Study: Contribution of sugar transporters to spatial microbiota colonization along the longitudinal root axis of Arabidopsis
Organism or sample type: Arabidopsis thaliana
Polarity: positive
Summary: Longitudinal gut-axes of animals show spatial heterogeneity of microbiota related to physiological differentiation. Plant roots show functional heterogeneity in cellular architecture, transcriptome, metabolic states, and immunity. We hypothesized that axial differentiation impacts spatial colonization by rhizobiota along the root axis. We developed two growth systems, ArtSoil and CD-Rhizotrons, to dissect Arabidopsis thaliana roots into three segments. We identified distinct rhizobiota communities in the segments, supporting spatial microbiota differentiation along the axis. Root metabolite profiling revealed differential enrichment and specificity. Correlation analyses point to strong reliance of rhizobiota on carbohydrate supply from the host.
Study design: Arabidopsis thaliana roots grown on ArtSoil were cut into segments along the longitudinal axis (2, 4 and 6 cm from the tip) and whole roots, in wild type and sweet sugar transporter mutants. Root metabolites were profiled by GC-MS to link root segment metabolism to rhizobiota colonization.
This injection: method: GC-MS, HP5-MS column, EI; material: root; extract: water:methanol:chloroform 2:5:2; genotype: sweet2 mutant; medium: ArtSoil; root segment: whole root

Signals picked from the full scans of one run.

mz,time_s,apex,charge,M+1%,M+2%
171.0,906,3.0e3,-,-,-
109.0,906,3.0e3,-,-,-
242.1,906,3.0e3,-,-,-
175.0,906,3.0e3,-,-,-
318.1,906,2.9e3,-,-,-
241.0,906,2.3e3,-,-,-
165.0,906,2.3e3,-,-,-
219.1,907,2.2e4,-,-,-
319.1,907,2.1e4,1,32,17
451.2,907,2.0e4,1,43,22
435.2,907,1.5e4,1,42,20
203.1,907,1.4e4,-,-,-
305.1,907,1.3e4,-,-,-
189.0,907,1.3e4,-,-,-
169.0,907,1.2e4,-,-,-
306.1,907,9.1e3,-,-,-
130.0,907,8.8e3,-,-,-
157.0,907,8.3e3,-,-,-
231.1,907,7.3e3,-,-,-
163.0,907,7.1e3,1,19,-
93.0,907,6.8e3,-,-,-
265.0,907,6.5e3,1,30,-
307.1,907,6.3e3,1,34,23
381.1,907,6.2e3,1,33,-
271.1,907,6.1e3,-,-,-
229.1,907,6.0e3,-,-,-
233.1,907,5.4e3,-,-,-
135.0,907,5.2e3,-,-,-
150.0,907,5.2e3,-,-,-
167.0,907,5.2e3,-,-,-
317.1,907,4.5e3,-,-,-
190.0,907,4.1e3,-,-,-
113.0,907,3.8e3,-,-,-
145.0,907,3.7e3,-,-,-
230.0,907,3.6e3,-,-,-
383.1,907,3.6e3,1,30,-
137.0,907,3.3e3,1,16,-
116.0,907,3.0e3,-,-,-
237.0,907,2.9e3,-,-,-
95.0,907,2.9e3,-,-,-
